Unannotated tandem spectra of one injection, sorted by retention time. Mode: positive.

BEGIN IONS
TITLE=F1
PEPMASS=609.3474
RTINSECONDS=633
609.3430 999
581.3127 194
421.2414 173
522.2917 121
607.2827 82
582.3109 67
606.2745 60
436.2601 51
523.2951 50
535.3047 49
476.2513 47
493.2562 42
422.2358 37
509.2797 32
437.2684 31
553.2668 31
533.2424 30
606.3538 30
521.3016 29
199.1194 28
535.2735 27
479.2434 26
END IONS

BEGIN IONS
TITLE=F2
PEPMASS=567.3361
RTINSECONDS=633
567.3307 999
535.3004 303
522.2976 301
565.2415 290
435.2529 279
421.2378 222
523.2964 152
536.3043 133
565.3976 110
550.3010 91
322.6645 86
552.4679 86
564.3841 86
436.2566 81
413.7953 78
455.2026 78
121.1026 77
244.0517 77
412.4855 77
493.2725 75
507.2666 71
434.2509 70
END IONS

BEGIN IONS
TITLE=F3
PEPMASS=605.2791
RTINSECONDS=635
605.2733 999
581.3109 275
522.2968 203
421.2354 198
603.4067 175
533.2575 150
534.2537 137
531.2364 110
580.3116 85
504.2151 79
601.7969 77
476.2632 65
436.2579 60
586.4594 60
505.2596 55
324.1452 55
507.2693 55
603.2671 55
173.1732 52
216.1353 52
423.2777 52
528.2263 51
END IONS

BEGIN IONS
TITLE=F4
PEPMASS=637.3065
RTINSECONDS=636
219.1749 999
637.3000 940
549.2506 654
552.2693 328
591.2566 327
550.2524 325
559.2384 292
551.2608 265
531.2369 261
503.2462 240
390.2425 237
635.3702 229
320.1509 205
536.2653 190
521.2508 180
532.2424 170
634.2764 163
504.2475 157
459.2111 155
580.2639 155
507.2756 151
465.2262 150
END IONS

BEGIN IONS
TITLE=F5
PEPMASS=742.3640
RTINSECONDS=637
724.3491 999
742.3591 688
634.3146 583
725.3506 519
501.2276 394
635.3176 320
502.2331 242
503.2417 185
726.3523 185
651.3120 183
622.3159 165
652.3220 156
624.3229 142
589.2806 111
421.2356 107
460.2229 103
650.3090 100
596.3384 99
476.2060 96
590.2863 95
490.2424 88
636.3343 86
END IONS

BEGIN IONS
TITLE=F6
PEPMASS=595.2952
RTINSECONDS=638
595.2913 999
550.2531 192
549.2483 144
592.4341 136
568.2975 116
551.2719 106
476.2175 95
592.2659 75
548.2505 65
477.2309 63
503.2432 62
522.2584 62
567.3121 61
523.2773 59
494.2535 56
521.2561 52
480.0320 50
430.2970 48
413.2213 47
367.1828 46
346.2109 45
265.2603 43
END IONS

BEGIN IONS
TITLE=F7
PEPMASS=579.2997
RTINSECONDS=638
577.2775 999
579.2933 782
548.2408 271
561.2875 194
533.2538 173
449.2444 145
487.2450 141
577.3757 140
532.2410 139
475.2114 128
491.2295 116
534.2672 115
447.2111 108
461.2526 108
551.2465 105
577.2175 103
576.3442 102
473.2303 95
474.2400 93
549.2429 87
459.2459 85
493.2618 84
END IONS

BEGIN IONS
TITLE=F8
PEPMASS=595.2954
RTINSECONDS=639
595.2908 999
592.2611 313
593.2756 220
549.2481 216
567.2970 156
550.2621 140
577.2773 125
522.2408 100
449.2340 90
450.2302 90
105.0668 89
578.2768 85
551.2594 83
523.3178 80
466.2376 79
477.2330 78
503.2327 76
539.2537 75
551.3098 71
475.2566 68
420.2259 65
447.2091 64
END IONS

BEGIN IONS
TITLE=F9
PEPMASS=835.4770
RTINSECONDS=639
835.4683 999
414.2422 774
358.2757 579
380.2540 345
478.2094 226
381.2592 178
359.2718 170
415.2472 134
283.1536 120
606.2744 120
447.1859 114
283.2041 110
184.0735 106
416.2479 106
257.1445 104
161.1314 101
446.1759 99
174.0878 97
832.5414 97
833.4587 96
326.2424 93
143.0888 92
END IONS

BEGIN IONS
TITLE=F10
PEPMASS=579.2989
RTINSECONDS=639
577.2798 999
579.2919 780
533.2511 340
548.2407 204
549.2466 142
487.2477 132
532.2441 125
476.2607 115
491.2438 106
576.3508 105
561.2834 100
461.2291 92
475.2137 83
534.2513 83
449.2344 78
519.2019 77
459.2360 73
551.2945 70
489.2338 70
473.2369 68
551.2531 65
460.2483 64
END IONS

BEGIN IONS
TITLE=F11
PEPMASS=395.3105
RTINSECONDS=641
140.0527 999
395.3089 905
157.0805 254
359.1535 142
392.6711 136
393.1633 102
393.2070 95
160.1308 93
141.0553 89
142.0483 88
98.0065 85
115.8663 78
380.1613 78
256.2571 73
343.2309 57
321.2385 53
393.3393 50
END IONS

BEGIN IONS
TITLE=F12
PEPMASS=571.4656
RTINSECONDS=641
571.4612 999
200.1277 300
251.0920 120
304.1898 114
568.3083 107
303.2462 101
303.1841 98
461.2934 95
104.0642 85
569.3033 82
205.0863 70
403.2073 64
192.0910 63
96.0643 62
407.2330 62
306.1814 60
569.3961 57
133.1072 56
467.4004 53
382.2204 48
567.2601 45
515.3400 43
END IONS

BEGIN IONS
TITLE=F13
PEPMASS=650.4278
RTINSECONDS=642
650.4238 999
549.2513 316
531.2414 274
456.2954 269
284.1506 242
590.4014 225
605.2823 220
457.2959 185
559.2361 169
550.2527 162
326.1654 159
485.2493 151
344.1666 142
521.2511 138
648.4852 136
591.4126 126
516.2434 122
530.3789 122
533.2538 119
364.1812 118
565.2438 115
560.2438 114
END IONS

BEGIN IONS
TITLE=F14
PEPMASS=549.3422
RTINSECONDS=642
549.3386 999
185.0802 130
547.3981 98
105.0669 90
225.0770 89
205.0843 87
547.3587 76
439.2216 73
267.0841 64
538.6678 59
177.1082 58
437.2114 58
207.0603 57
311.2907 52
307.0848 49
442.3144 49
547.4540 49
536.4763 46
474.3177 45
507.2687 45
357.2403 42
529.3946 41
END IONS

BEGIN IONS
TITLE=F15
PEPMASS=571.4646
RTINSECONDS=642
571.4601 999
200.1298 453
515.3201 126
206.0890 111
303.1850 110
381.2635 109
105.0674 100
201.1351 86
251.0965 86
167.0751 80
239.1217 77
304.1938 69
140.0490 64
292.1502 61
461.3005 61
269.1097 60
515.3524 60
568.3058 60
546.2491 59
205.0885 55
174.0764 52
199.1207 50
END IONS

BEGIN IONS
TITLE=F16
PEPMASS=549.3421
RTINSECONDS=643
549.3401 999
185.0797 279
547.3880 101
225.0747 91
151.0717 78
179.0710 72
278.1463 70
437.2079 65
547.4385 65
269.1052 60
192.1545 59
434.2524 56
165.0581 55
226.0773 55
205.0883 52
361.1222 51
439.2327 51
206.1204 50
134.0649 49
217.1045 49
546.4064 49
435.2123 48
END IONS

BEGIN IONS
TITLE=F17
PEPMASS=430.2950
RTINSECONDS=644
430.2921 999
126.0558 188
98.0594 169
105.0689 100
176.0672 78
99.0659 66
100.0760 57
260.1545 57
163.1499 56
411.3734 54
100.0592 48
157.0983 48
428.3081 46
126.0886 39
END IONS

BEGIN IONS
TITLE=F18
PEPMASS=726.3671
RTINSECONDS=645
708.3579 999
618.3192 730
634.3173 730
709.3546 468
635.3199 341
710.3647 212
723.4979 191
724.4303 187
726.3616 160
474.2380 158
619.3208 156
636.3273 147
473.2371 142
723.4256 133
724.4921 111
485.2521 107
487.2440 106
515.2437 103
723.2997 103
513.2357 102
529.4516 102
662.3090 102
END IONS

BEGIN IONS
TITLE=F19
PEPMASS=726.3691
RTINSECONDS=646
708.3509 999
634.3162 595
709.3583 560
618.3195 435
635.3199 381
619.3235 229
726.3605 173
473.2345 150
710.3591 148
474.2439 130
515.2418 84
487.2480 83
390.2495 79
670.4236 76
724.4255 71
488.2345 70
503.2917 68
561.4595 68
662.3135 68
724.5054 65
636.3274 64
527.2858 62
END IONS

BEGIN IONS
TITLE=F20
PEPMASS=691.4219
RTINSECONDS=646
691.4144 999
590.3772 113
243.2076 82
279.1222 76
689.4708 76
689.5318 73
126.0704 67
154.0267 61
575.2709 61
350.3791 60
218.0578 59
374.2400 58
527.3267 58
223.0909 57
279.1536 57
236.1416 56
549.4811 50
316.1906 43
353.2650 42
497.3421 42
186.1236 41
390.2518 41
END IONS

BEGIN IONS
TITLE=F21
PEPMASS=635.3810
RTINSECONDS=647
635.3768 999
251.0904 334
205.0859 226
632.4111 224
233.0801 180
269.1002 161
187.0749 144
159.0800 129
633.4224 116
463.2222 112
223.0956 103
575.3486 100
161.0988 95
576.3516 87
252.0977 84
515.3279 80
404.2132 76
193.0873 72
403.2092 72
516.3343 71
262.1373 69
215.0744 67
END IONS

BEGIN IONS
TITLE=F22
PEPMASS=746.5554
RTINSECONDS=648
746.5520 999
276.2348 223
728.5370 222
224.2353 178
294.2460 167
149.0562 165
312.2551 158
674.3076 127
382.3123 115
407.2546 114
313.2655 106
730.5396 103
235.2170 99
729.5425 99
743.4589 94
189.1201 91
406.2714 89
710.5271 87
686.4634 86
544.4633 78
183.0621 77
286.2664 74
END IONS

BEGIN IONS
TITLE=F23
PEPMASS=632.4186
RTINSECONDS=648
632.4128 999
269.0980 813
251.0914 807
187.0754 543
233.0791 304
209.0745 298
205.0887 245
252.0877 232
630.4021 218
215.0696 209
359.2271 209
629.2457 209
290.1369 186
463.2308 186
270.1075 182
308.1559 175
131.0825 171
563.2578 167
515.3381 160
159.0790 158
572.3890 158
261.1497 156
END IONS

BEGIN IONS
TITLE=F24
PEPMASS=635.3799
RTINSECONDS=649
635.3771 999
251.0907 364
187.0748 191
233.0809 173
632.4117 173
633.4177 173
205.0839 114
633.2955 92
269.1004 82
515.3298 77
293.1715 77
223.0910 67
403.2024 65
347.1461 65
215.0699 64
224.0977 63
259.1001 63
560.2647 63
495.2135 62
177.0920 59
404.2028 58
559.2659 58
END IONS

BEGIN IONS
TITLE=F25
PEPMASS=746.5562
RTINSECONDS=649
746.5533 999
224.2380 328
276.2331 323
312.2526 275
728.5410 275
294.2433 219
407.2567 191
149.0553 156
744.3259 146
729.5456 137
249.2146 133
492.4775 129
252.2286 120
277.2237 114
580.4977 114
140.0552 111
128.0656 108
443.2716 105
100.0382 104
234.2188 96
336.2461 95
425.2526 88
END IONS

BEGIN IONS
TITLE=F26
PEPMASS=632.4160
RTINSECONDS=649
632.4128 999
269.1030 915
251.0902 805
205.0847 691
233.0809 672
630.3920 543
187.0743 513
629.4109 497
159.0800 410
575.3679 407
223.0965 377
630.4729 344
262.1341 295
460.2547 270
202.1422 262
559.2603 248
189.0856 246
167.0758 227
515.3309 216
131.0842 205
381.2164 188
247.1364 183
END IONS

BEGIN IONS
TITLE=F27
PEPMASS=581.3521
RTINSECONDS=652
581.3471 999
535.3053 363
435.2545 251
522.2971 195
507.2705 134
421.2376 122
536.3105 116
434.2423 100
579.2999 84
537.2654 83
578.2744 81
436.2543 80
145.0512 78
524.2921 71
553.3156 70
227.0952 67
508.2749 67
109.1046 66
579.3947 65
232.1157 64
476.2604 64
161.1063 61
END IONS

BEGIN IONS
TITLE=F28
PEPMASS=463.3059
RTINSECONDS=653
463.3029 999
361.3302 77
362.3299 39
460.3466 34
105.0723 26
460.2784 23
227.1880 22
255.1934 22
137.0774 22
143.0865 21
360.3276 21
351.1824 16
140.0487 16
END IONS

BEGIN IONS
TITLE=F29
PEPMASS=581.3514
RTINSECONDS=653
581.3474 999
535.3057 345
579.2992 302
522.3013 191
561.2817 182
536.3037 150
436.2579 140
421.2400 124
562.2877 121
435.2525 110
105.0668 107
523.2906 94
149.1298 90
507.2742 80
140.0490 79
434.2445 76
149.0593 75
460.2252 74
579.3846 74
207.0979 73
578.3135 72
159.1282 69
END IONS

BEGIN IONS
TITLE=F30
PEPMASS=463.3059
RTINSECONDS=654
463.3027 999
105.0683 81
351.1783 66
361.3312 64
360.3227 44
362.3275 31
461.4124 31
100.0978 23
113.0598 22
140.0505 21
323.6586 21
363.3345 21
228.0747 20
458.2964 19
343.9867 19
460.4182 18
106.0760 17
446.3288 15
227.1751 14
100.0742 13
352.1848 13
461.5573 13
END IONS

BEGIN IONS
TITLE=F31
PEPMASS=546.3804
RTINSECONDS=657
546.3757 999
207.0683 154
544.3598 148
543.3846 142
434.2511 135
377.1985 115
183.0618 108
225.0765 107
376.1914 95
435.2562 90
432.2188 87
208.0750 79
153.0582 75
179.0658 74
543.2324 74
165.0549 72
249.0702 72
197.0781 69
408.7419 69
161.0567 68
343.1764 62
291.1548 58
END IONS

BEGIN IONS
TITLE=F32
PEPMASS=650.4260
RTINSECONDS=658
650.4230 999
593.2716 314
466.2353 296
646.7988 291
636.3323 288
522.3058 276
491.1987 268
566.2893 247
492.2084 227
568.4263 227
647.3007 221
564.2524 219
610.3821 216
648.4444 209
647.4210 206
421.2416 201
503.2474 201
311.3031 188
578.3032 188
635.2744 183
160.0729 178
262.1502 173
END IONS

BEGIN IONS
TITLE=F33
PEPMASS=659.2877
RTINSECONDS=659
659.2839 999
599.2634 234
585.2452 175
584.2691 99
657.3734 97
601.2592 96
641.2664 92
600.2651 90
537.2189 89
587.2595 88
627.2559 77
563.5136 75
213.1375 72
628.2570 69
642.2790 69
587.2701 67
555.2582 67
406.2370 66
535.2133 66
353.1769 64
526.4881 62
657.4894 62
END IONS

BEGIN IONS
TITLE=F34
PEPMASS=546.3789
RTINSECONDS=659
546.3768 999
544.3605 418
183.0632 201
435.2543 200
377.1892 179
437.2131 121
543.3799 117
137.0962 113
364.6608 112
217.2042 109
225.0754 109
434.2534 104
201.0750 99
127.0527 97
115.1119 96
543.4313 96
391.2538 89
207.0640 85
151.0706 83
155.0716 75
137.0572 67
388.2517 64
END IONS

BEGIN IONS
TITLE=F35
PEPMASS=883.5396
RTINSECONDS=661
609.2720 999
883.5395 726
591.2596 638
549.2510 575
608.2612 317
610.2728 287
550.2552 205
531.2418 190
559.2394 143
503.2584 137
548.2448 109
880.5013 105
492.2442 104
532.2249 100
880.5951 98
881.6171 91
609.3885 90
477.2388 87
837.4122 86
530.3637 85
158.0963 83
577.2314 83
END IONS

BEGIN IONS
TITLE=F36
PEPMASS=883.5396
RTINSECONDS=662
609.2683 999
883.5358 752
591.2601 371
608.2579 323
610.2711 318
549.2496 169
531.2377 139
559.2266 119
548.2379 113
475.2255 110
592.2601 103
189.1229 95
563.3560 85
609.7910 83
472.2406 81
503.2393 76
611.2795 76
54.0826 71
550.2504 70
657.3375 70
147.0846 63
451.2519 63
END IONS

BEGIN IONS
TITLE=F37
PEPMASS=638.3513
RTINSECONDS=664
638.3461 999
559.2709 251
610.3513 103
462.2368 88
587.2634 70
461.2248 68
545.2521 68
619.2906 63
560.2728 59
611.3591 56
546.2575 46
475.2471 44
487.2575 44
473.2371 41
517.2570 41
596.3352 39
620.2882 38
485.2330 38
514.2505 37
561.2764 37
390.2442 37
476.2489 33
END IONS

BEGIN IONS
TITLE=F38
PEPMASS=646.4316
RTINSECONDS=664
644.4119 999
646.4286 813
234.1473 221
474.2885 165
326.3395 164
256.1339 160
584.3890 139
320.1452 118
274.1418 105
586.4103 100
534.3087 91
644.4803 89
362.1497 87
264.2660 87
302.1376 79
241.1073 72
472.2686 70
537.2630 63
585.4075 62
528.3275 59
145.0607 58
536.3043 58
END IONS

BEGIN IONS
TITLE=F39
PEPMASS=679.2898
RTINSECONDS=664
677.4199 999
677.2845 745
679.2849 669
469.2653 503
372.1781 311
543.2172 309
203.1166 243
559.2687 236
577.1939 207
505.2698 198
618.3972 179
541.2128 177
565.3029 161
579.1924 157
602.3525 145
470.2768 133
281.1208 126
506.2409 126
506.2776 126
446.1189 113
580.2043 113
676.3899 111
END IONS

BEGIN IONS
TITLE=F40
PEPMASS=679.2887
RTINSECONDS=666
679.2852 999
677.4245 649
677.2864 490
469.2652 390
541.2190 245
579.1940 229
372.1769 206
542.2250 185
505.2484 177
543.2156 170
577.1936 161
470.2712 155
203.1129 137
361.1684 132
303.1951 113
602.3506 108
427.0652 97
676.4522 91
279.0865 90
544.2168 89
565.2983 83
615.2933 81
END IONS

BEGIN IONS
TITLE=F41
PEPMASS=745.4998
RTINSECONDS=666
745.4979 999
685.4753 186
379.2227 184
295.1652 154
741.5208 116
399.2304 114
554.5032 109
663.5006 108
572.5317 102
743.5131 95
743.4016 94
186.1237 92
361.2869 90
448.3021 90
254.2001 89
323.1183 89
435.2497 88
664.5043 88
390.2430 84
390.2783 84
492.3467 84
331.2276 83
END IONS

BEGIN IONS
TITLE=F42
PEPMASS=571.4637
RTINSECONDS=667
253.0705 999
571.4628 709
181.0507 385
200.1312 324
207.0661 304
327.1453 274
309.1359 203
235.0592 199
179.0686 193
163.0756 152
161.0569 151
236.0675 128
208.0622 123
254.0740 119
133.0633 114
328.1464 110
384.2156 104
467.3974 100
310.1356 98
225.0759 96
303.1824 96
164.0787 95
END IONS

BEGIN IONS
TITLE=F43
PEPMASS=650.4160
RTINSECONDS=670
650.4113 999
223.0958 911
647.4298 784
205.0857 652
224.1011 433
648.4254 376
646.4274 320
425.0616 303
177.0890 293
475.2837 263
427.0581 259
647.3071 236
140.0512 228
479.2651 215
284.1506 207
502.2396 192
161.0929 190
576.2605 190
335.2204 188
549.5094 182
242.1106 176
260.1706 174
END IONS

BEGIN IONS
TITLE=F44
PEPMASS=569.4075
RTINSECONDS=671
253.0720 999
181.0498 547
327.1416 482
207.0652 419
235.0606 371
163.0735 353
309.1298 301
223.0941 266
209.0786 235
567.3802 223
566.3719 173
161.0604 165
191.0739 165
254.0728 164
200.1306 158
236.0622 138
135.0799 124
255.0730 124
164.0783 121
201.1320 119
283.1136 117
567.4388 114
END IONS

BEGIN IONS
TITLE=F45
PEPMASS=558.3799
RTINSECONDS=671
558.3763 999
446.2516 118
388.2422 116
448.2614 98
236.1269 73
447.2593 72
500.3704 71
179.0689 69
181.1239 67
334.1233 65
163.1114 64
501.3694 55
135.0800 54
254.1413 51
276.1180 51
303.1591 50
190.1237 49
257.1064 49
449.2581 49
208.1352 48
336.1330 47
372.1770 46
END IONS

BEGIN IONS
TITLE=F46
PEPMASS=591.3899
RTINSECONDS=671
591.3853 999
479.2674 90
588.4120 87
161.0937 66
572.4192 63
589.4190 63
480.2608 62
565.2800 60
511.7336 58
119.0889 55
462.2674 54
406.7784 52
489.5080 52
95.0844 48
550.2847 47
122.9967 46
261.0806 44
367.1427 44
171.1451 43
390.2480 43
136.0607 41
353.1556 36
END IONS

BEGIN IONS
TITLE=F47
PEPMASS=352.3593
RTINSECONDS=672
352.3578 999
112.0229 47
350.1767 45
97.0993 44
295.2306 44
330.4059 37
211.0925 36
142.1237 27
254.2478 27
333.2768 25
156.1352 24
296.2937 23
331.3003 22
282.2797 21
313.2955 21
END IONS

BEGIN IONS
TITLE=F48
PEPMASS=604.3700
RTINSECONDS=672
604.3642 999
601.4363 223
576.3669 204
518.2552 164
462.2520 115
517.2566 109
447.2111 106
577.3676 98
475.2436 89
461.2299 87
463.2340 87
268.1089 83
297.1336 81
137.0961 79
279.1090 75
563.3844 75
550.7545 74
132.1010 72
163.1448 72
601.2886 72
319.1021 70
261.1033 69
END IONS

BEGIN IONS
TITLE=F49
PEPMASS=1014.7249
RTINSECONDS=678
560.3915 999
561.3932 336
563.3577 162
477.3139 152
478.3214 135
562.3939 123
558.3842 97
500.3657 74
252.1273 72
525.3342 68
564.3522 67
677.3808 59
171.0672 58
786.5148 58
421.2618 49
871.3062 49
561.3140 46
236.1249 45
499.3580 43
474.3498 41
564.4543 39
560.2184 38
END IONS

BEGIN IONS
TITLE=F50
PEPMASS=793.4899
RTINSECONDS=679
793.4833 999
491.2624 209
543.2885 119
492.2669 107
184.0764 73
544.2892 54
469.2737 51
307.2251 47
493.2654 46
791.5234 45
313.2778 36
790.5685 34
253.1481 32
602.2123 30
260.0903 29
379.3280 29
145.1107 27
388.2285 25
127.0379 24
474.3651 23
311.2937 21
735.5289 20
END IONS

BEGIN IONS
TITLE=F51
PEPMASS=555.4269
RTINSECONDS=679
236.1264 999
254.1386 742
391.2818 722
366.2617 576
252.1237 487
448.2638 454
388.2448 434
255.1426 421
190.1205 387
285.0567 382
249.0834 365
500.3753 357
162.1272 349
251.0752 338
287.0588 329
107.0491 296
279.1564 296
209.1154 285
206.1137 274
231.0671 274
364.2514 227
111.1178 216
END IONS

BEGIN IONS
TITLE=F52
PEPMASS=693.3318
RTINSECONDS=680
693.3271 999
559.2688 834
560.2677 406
633.3069 233
587.2629 226
413.2646 180
691.4489 152
561.2771 127
149.1347 122
473.2338 120
373.2443 110
459.2139 103
532.2449 101
486.2338 93
390.2462 89
519.2834 83
588.2560 80
219.0723 79
261.0718 79
123.0849 77
563.9382 74
564.2594 70
END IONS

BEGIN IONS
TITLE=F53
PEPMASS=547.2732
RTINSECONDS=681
547.2702 999
426.3362 204
476.2462 158
477.2230 143
291.1703 120
487.2098 118
519.2687 113
488.2538 111
473.1961 109
504.2536 97
105.0688 82
461.1990 76
462.2086 67
545.3616 66
532.2402 63
475.2071 61
516.2524 60
164.1064 59
427.3405 59
489.2191 57
157.0877 56
474.1991 56
END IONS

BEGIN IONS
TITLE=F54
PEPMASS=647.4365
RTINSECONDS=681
559.2701 999
633.3066 351
587.2631 277
560.2733 210
634.3081 118
549.2858 108
473.2336 89
503.2448 86
459.2162 77
588.2676 77
531.2368 63
578.2882 59
485.2339 58
561.2804 58
644.4072 50
422.2459 44
579.2963 42
645.4213 40
513.2267 37
472.2241 36
140.0499 35
407.2206 34
END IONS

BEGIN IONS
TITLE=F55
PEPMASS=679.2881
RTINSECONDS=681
679.2840 999
677.2854 980
505.2444 810
541.2177 347
203.1153 319
579.1937 319
543.2177 272
507.2436 256
577.1970 241
506.2472 231
408.1550 174
578.1985 124
613.3008 106
581.1943 86
542.2232 86
397.1383 81
580.1941 78
410.1503 69
615.3007 68
508.2454 56
409.1557 50
444.1273 50
END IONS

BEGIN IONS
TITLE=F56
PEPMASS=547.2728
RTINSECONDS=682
547.2704 999
426.3309 138
487.2166 131
475.2076 127
517.2486 126
545.3702 100
460.2505 99
504.2554 94
488.2587 92
213.1346 84
217.1748 80
515.2372 75
519.2845 73
505.2550 72
516.2637 72
473.1995 64
298.3484 63
475.2453 63
520.2752 63
249.0453 60
445.2394 60
420.2341 57
END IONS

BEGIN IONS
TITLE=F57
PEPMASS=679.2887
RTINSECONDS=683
679.2845 999
677.2874 859
505.2448 505
541.2221 325
203.1149 282
579.1934 277
543.2188 248
577.1979 233
507.2440 219
506.2468 183
408.1557 165
542.2231 150
544.2205 95
397.1388 78
581.1898 73
578.1982 66
613.3020 58
410.1524 55
508.2429 55
615.2993 49
580.1964 46
181.1327 42
END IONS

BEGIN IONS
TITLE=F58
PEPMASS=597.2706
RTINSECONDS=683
597.2714 999
595.2664 709
559.2947 408
325.1180 228
413.2655 197
561.2925 176
327.1136 167
291.0663 141
562.2883 131
210.0825 118
303.1318 117
523.3074 111
560.2875 108
164.8871 88
469.7439 85
237.1515 83
234.0591 77
504.2347 77
207.0962 70
149.0243 61
105.0716 60
361.0973 60
END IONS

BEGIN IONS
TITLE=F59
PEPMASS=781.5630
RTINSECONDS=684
413.2673 999
391.2829 944
414.2687 207
392.2851 203
301.1410 105
415.2719 36
393.2896 31
302.1400 27
279.1575 18
189.0130 16
777.5717 16
778.5740 15
171.0040 15
779.5845 12
391.2252 10
END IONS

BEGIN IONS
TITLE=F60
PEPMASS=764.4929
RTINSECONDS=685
374.2131 999
413.2671 629
375.2168 221
391.2800 169
414.2707 160
392.2843 144
376.2170 71
393.2885 61
301.1390 56
415.2744 42
189.0129 38
761.5667 26
764.4899 25
336.2468 22
203.1571 21
204.1583 19
377.2174 19
171.0041 18
475.3380 17
507.2401 17
279.1540 16
384.1037 15
END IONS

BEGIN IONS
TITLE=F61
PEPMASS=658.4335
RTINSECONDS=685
658.4283 999
292.1531 150
246.1490 136
486.2813 128
598.4051 111
249.0793 94
274.1459 88
251.0764 88
228.1379 82
287.0540 81
253.2172 77
546.3071 74
426.2598 71
235.2040 53
310.1630 52
487.2837 50
374.1591 45
256.1318 42
201.1252 42
314.1406 39
359.0775 39
219.1366 36
END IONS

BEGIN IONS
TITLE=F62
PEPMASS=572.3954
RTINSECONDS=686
572.3916 999
400.2437 109
248.1278 104
202.1239 81
401.2502 67
460.2654 64
266.1381 62
512.3732 61
175.1119 53
288.1203 49
317.1739 48
220.1331 42
292.1513 40
348.1466 29
570.4177 26
569.4466 26
174.1255 24
157.1000 23
230.1166 23
203.1275 22
289.1262 18
569.5630 18
END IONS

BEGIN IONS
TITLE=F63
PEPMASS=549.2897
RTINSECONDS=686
549.2845 999
266.1375 379
248.1278 310
202.1224 235
547.2664 172
435.2485 157
363.6873 101
378.2617 97
521.2916 96
447.2160 95
249.1317 89
203.1249 87
220.1348 82
433.2009 81
244.1264 72
520.2461 71
364.1880 66
461.2317 64
436.2588 62
448.2126 62
258.1224 57
420.2334 55
END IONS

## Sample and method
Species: Cyanobacteria
Mass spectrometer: maXis
Study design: A crude extract library of field-collected marine cyanobacteria from Panama and the Red Sea, profiled by LC-MS/MS for natural product discovery. Each run is a different field collection, with no designed comparison between groups.
Preparation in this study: Crude extracts of field-collected cyanobacteria analysed by LC-MS/MS on a Bruker maXis instrument.
Method: maXis LC-MS/MS
Material: field-collected marine cyanobacteria crude extract
Study: Marine Cyanobacteria of Panamanian and Red Sea Origin
Accession: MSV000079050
